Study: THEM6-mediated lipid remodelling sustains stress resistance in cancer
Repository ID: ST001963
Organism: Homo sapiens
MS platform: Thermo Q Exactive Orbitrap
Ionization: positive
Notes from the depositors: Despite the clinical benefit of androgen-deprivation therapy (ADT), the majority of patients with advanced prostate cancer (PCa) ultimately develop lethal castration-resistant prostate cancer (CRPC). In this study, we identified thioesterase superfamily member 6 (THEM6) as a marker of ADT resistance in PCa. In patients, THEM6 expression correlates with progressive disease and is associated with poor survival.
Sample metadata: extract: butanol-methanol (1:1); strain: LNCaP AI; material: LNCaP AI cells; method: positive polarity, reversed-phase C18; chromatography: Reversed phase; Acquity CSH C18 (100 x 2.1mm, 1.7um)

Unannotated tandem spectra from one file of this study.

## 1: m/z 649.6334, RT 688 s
631.6193 / 20,
613.6093 / 4,
281.2652 / 7,
280.2637 / 13,
265.2717 / 11,
264.2680 / 15,
263.2559 / 80,
262.2527 / 100

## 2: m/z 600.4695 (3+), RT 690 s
415.2534 / 31,
404.8473 / 100,
386.8390 / 27,
284.8899 / 5,
177.1122 / 5,
133.0858 / 20

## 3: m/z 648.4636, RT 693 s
648.4622 / 100,
630.6200 / 8,
442.2961 / 9,
290.2853 / 4,
280.2642 / 9,
264.2697 / 3,
262.2528 / 63,
250.2523 / 4

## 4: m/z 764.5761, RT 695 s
291.0864 / 4,
102.1279 / 100,
60.0810 / 4

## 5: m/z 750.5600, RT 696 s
88.1121 / 100

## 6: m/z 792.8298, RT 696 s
705.7232 / 7,
549.9028 / 6,
429.2112 / 5,
123.0522 / 4,
88.1121 / 100,
69.8794 / 5,
59.0496 / 5

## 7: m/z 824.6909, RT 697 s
184.0732 / 100

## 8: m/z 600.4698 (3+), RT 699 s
973.1353 / 4,
600.4678 / 4,
502.8228 / 4,
415.2541 / 36,
404.8477 / 100,
386.8367 / 35,
284.8899 / 5,
177.1122 / 14,
133.0859 / 23

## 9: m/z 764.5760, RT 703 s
722.7568 / 4,
287.0249 / 4,
225.8342 / 4,
102.1278 / 100

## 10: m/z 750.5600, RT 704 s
88.1122 / 100

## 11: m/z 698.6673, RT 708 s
680.6523 / 100,
662.6351 / 28,
463.5541 / 19,
404.8466 / 85,
284.8878 / 18,
219.0219 / 19,
210.0580 / 16,
60.0446 / 33,
55.9343 / 13,
52.9596 / 12

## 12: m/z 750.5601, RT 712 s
91.3749 / 4,
88.1122 / 100

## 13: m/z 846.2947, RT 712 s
477.1437 / 8,
460.9245 / 8,
440.3773 / 9,
369.1206 / 43,
313.1133 / 9,
299.0619 / 43,
295.1029 / 49,
249.0723 / 8,
239.0944 / 100,
225.0433 / 48,
221.0844 / 44,
184.0734 / 92,
169.9410 / 9,
167.0557 / 11,
149.0445 / 18,
86.9504 / 7

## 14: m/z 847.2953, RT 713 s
403.4030 / 7,
369.1198 / 8,
300.0638 / 6,
299.0616 / 24,
295.1035 / 29,
275.7346 / 6,
263.2644 / 6,
240.0965 / 11,
239.0944 / 62,
226.0424 / 6,
225.0431 / 26,
222.0855 / 11,
221.0847 / 35,
190.8023 / 7,
185.0780 / 8,
184.0733 / 100,
167.0566 / 7,
149.0453 / 8,
106.9395 / 7,
73.0469 / 9

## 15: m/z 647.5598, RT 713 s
647.5576 / 100,
441.2911 / 30,
347.1768 / 4,
174.1408 / 4,
135.8591 / 3,
87.9181 / 3

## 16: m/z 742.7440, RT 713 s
546.7891 / 50,
528.7751 / 100,
510.7706 / 30,
495.6740 / 9,
397.1668 / 7,
134.8393 / 7,
59.0496 / 10

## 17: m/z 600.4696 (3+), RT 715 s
600.4684 / 5,
415.2536 / 38,
404.8479 / 100,
386.8372 / 37,
177.1119 / 5,
133.0860 / 18

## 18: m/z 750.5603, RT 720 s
88.1121 / 100

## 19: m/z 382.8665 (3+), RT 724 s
364.8545 / 6,
346.8447 / 4,
284.8889 / 100,
266.8784 / 43,
262.9068 / 16,
244.8965 / 8,
164.9301 / 64,
142.9481 / 9

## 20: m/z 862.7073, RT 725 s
862.7126 / 100,
666.7385 / 13,
550.7535 / 12,
533.5249 / 12,
464.8019 / 13,
187.9909 / 12

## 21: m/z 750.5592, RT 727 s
88.1122 / 100

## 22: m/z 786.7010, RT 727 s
184.0735 / 24,
103.0741 / 4,
88.1122 / 100

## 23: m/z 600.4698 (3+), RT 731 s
600.4693 / 9,
415.2544 / 32,
404.8477 / 100,
386.8387 / 25,
177.1123 / 9,
133.0860 / 19

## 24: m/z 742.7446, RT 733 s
546.7896 / 50,
528.7784 / 100,
510.7655 / 41,
448.8100 / 11,
426.8288 / 9,
358.0048 / 7,
280.0663 / 9,
269.8267 / 7,
248.8324 / 6,
197.8322 / 7,
182.9807 / 8,
179.7975 / 7,
162.1382 / 8,
143.9876 / 8,
88.9042 / 8,
78.9170 / 6,
59.0496 / 8

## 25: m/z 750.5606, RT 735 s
88.1122 / 100

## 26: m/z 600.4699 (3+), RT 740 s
415.2534 / 30,
404.8477 / 100,
386.8363 / 26,
284.8891 / 9,
177.1120 / 9,
133.0855 / 13

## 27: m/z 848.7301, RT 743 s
848.7258 / 100,
763.5574 / 4,
727.1816 / 4,
419.3891 / 4,
232.7321 / 4,
232.2876 / 4,
180.1018 / 37,
162.8432 / 5,
114.9037 / 4,
98.0472 / 3,
85.8668 / 3,
79.9878 / 4,
66.0454 / 3

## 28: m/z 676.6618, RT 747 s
609.1627 / 11,
545.8776 / 11,
495.4857 / 11,
385.9406 / 11,
292.2996 / 51,
264.2683 / 100,
252.2701 / 37,
175.0080 / 12,
153.0247 / 10,
77.9308 / 9

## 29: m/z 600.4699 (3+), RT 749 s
600.4684 / 4,
415.2533 / 32,
404.8479 / 100,
386.8381 / 33,
284.8892 / 4,
177.1121 / 10,
133.0856 / 16

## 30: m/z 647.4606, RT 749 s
647.4589 / 100,
639.0140 / 2,
542.5898 / 2,
441.2932 / 3,
415.4138 / 2,
264.2689 / 6,
214.0791 / 1,
209.0173 / 2,
53.9213 / 1

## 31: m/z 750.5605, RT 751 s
88.1122 / 100

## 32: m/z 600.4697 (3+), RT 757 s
600.4717 / 11,
415.2537 / 34,
404.8470 / 100,
386.8371 / 28,
284.8886 / 5,
177.1118 / 5,
133.0859 / 17

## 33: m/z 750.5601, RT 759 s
88.1122 / 100

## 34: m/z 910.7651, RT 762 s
777.4521 / 100,
573.2897 / 88,
286.0251 / 89,
263.1013 / 88,
219.9759 / 81,
107.9451 / 73

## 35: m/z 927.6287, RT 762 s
927.6245 / 100,
754.4323 / 5,
731.5505 / 7,
552.0674 / 5,
405.7794 / 4,
188.1826 / 4,
184.0729 / 6

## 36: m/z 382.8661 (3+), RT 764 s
364.8562 / 5,
284.8889 / 100,
266.8782 / 44,
262.9067 / 16,
244.8963 / 7,
164.9301 / 67,
142.9480 / 7

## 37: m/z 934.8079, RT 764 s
931.7196 / 28,
821.7330 / 33,
756.4786 / 28,
603.5328 / 100,
601.5176 / 31,
376.0342 / 25,
243.9369 / 23,
141.0558 / 30,
112.0333 / 24,
68.0375 / 25,
67.0544 / 28

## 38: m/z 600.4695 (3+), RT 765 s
600.4672 / 4,
415.2546 / 33,
404.8477 / 100,
386.8374 / 24,
284.8892 / 4,
177.1119 / 5,
133.0854 / 14

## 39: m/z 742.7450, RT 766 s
577.1653 / 8,
546.7889 / 67,
542.0573 / 8,
528.7780 / 100,
510.7650 / 43,
426.8291 / 9,
263.9507 / 6,
100.8931 / 6,
83.9801 / 7

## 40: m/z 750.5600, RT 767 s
88.1121 / 100

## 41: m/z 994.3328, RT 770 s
886.7274 / 11,
701.1328 / 9,
612.7350 / 11,
542.7691 / 10,
502.8255 / 9,
369.1209 / 10,
299.0616 / 38,
295.1025 / 15,
240.7316 / 8,
239.0941 / 100,
225.0427 / 47,
221.0848 / 17,
161.9765 / 9,
153.0174 / 10

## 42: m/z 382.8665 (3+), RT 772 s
364.8551 / 4,
284.8888 / 100,
266.8782 / 42,
262.9068 / 19,
244.8963 / 6,
164.9301 / 68,
142.9480 / 8

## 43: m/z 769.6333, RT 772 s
769.6315 / 100,
715.8305 / 10,
607.7299 / 10,
418.8377 / 11,
413.1741 / 9,
361.9128 / 10,
343.1915 / 9,
262.7984 / 9,
63.0782 / 7,
59.0495 / 9,
56.0829 / 6

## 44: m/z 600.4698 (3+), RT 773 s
1491.0577 / 5,
600.4711 / 10,
502.8260 / 5,
415.2541 / 40,
404.8471 / 100,
386.8370 / 31,
284.8898 / 6,
177.1121 / 6,
133.0854 / 18

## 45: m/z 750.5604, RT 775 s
88.1122 / 100

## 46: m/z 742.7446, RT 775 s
615.4681 / 7,
546.7903 / 61,
528.7791 / 100,
526.4919 / 7,
510.7670 / 38,
426.8293 / 11,
408.8219 / 9,
239.9263 / 7,
82.0039 / 5,
69.8821 / 6,
56.0305 / 6

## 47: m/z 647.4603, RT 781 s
647.4583 / 100,
467.1383 / 2,
441.2949 / 4,
114.7961 / 2,
97.2972 / 2,
91.3660 / 4,
75.5901 / 2,
63.6268 / 1,
56.8112 / 1,
56.1803 / 1

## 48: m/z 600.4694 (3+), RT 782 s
600.4714 / 5,
415.2538 / 39,
404.8476 / 100,
386.8375 / 36,
284.8905 / 4,
177.1121 / 10,
133.0861 / 20

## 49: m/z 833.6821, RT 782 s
833.6711 / 32,
737.6739 / 26,
707.1588 / 24,
649.2820 / 26,
611.4499 / 23,
433.0918 / 23,
396.0162 / 23,
312.0124 / 27,
167.0702 / 100,
109.1012 / 42,
79.0648 / 21

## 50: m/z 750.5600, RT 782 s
88.1121 / 100

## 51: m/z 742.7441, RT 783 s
712.3242 / 8,
546.7904 / 63,
528.7797 / 100,
510.7681 / 42,
426.8278 / 12,
329.4052 / 7,
166.8924 / 7,
157.1717 / 6,
142.9487 / 7,
59.0494 / 10

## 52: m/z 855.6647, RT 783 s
855.6611 / 100,
197.2520 / 11,
118.9214 / 11,
108.8708 / 12

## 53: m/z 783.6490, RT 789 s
783.6459 / 100,
739.1428 / 11,
725.8311 / 12,
700.0024 / 11,
525.7473 / 10,
462.4775 / 11,
443.9347 / 10,
224.2700 / 9,
161.1456 / 9,
147.9764 / 11,
129.8642 / 9

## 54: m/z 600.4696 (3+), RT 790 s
600.4749 / 8,
415.2544 / 36,
404.8478 / 100,
386.8383 / 25,
284.8892 / 12,
177.1119 / 9,
133.0860 / 19

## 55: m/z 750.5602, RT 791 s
88.1122 / 100

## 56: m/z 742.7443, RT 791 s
546.7866 / 65,
528.7796 / 100,
510.7650 / 50,
448.8071 / 10,
265.2605 / 8,
103.0749 / 9,
61.9673 / 8

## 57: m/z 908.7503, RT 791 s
386.0494 / 100,
140.8757 / 80,
127.9775 / 79,
68.8920 / 77,
64.9248 / 70

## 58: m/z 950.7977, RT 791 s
324.2148 / 5,
88.1122 / 100

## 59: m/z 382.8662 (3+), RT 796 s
364.8550 / 5,
284.8888 / 100,
266.8783 / 43,
262.9068 / 19,
244.8965 / 7,
164.9300 / 66,
142.9481 / 9

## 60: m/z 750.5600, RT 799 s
88.1122 / 100

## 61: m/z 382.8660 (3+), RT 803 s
364.8555 / 6,
346.8461 / 4,
284.8889 / 100,
266.8783 / 45,
262.9068 / 19,
244.8970 / 6,
164.9301 / 68,
142.9482 / 10

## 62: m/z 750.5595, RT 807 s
88.1122 / 100

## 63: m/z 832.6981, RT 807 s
832.6895 / 33,
280.2842 / 9,
206.1180 / 37,
166.0863 / 100,
144.1626 / 9,
81.0701 / 10,
75.9346 / 7
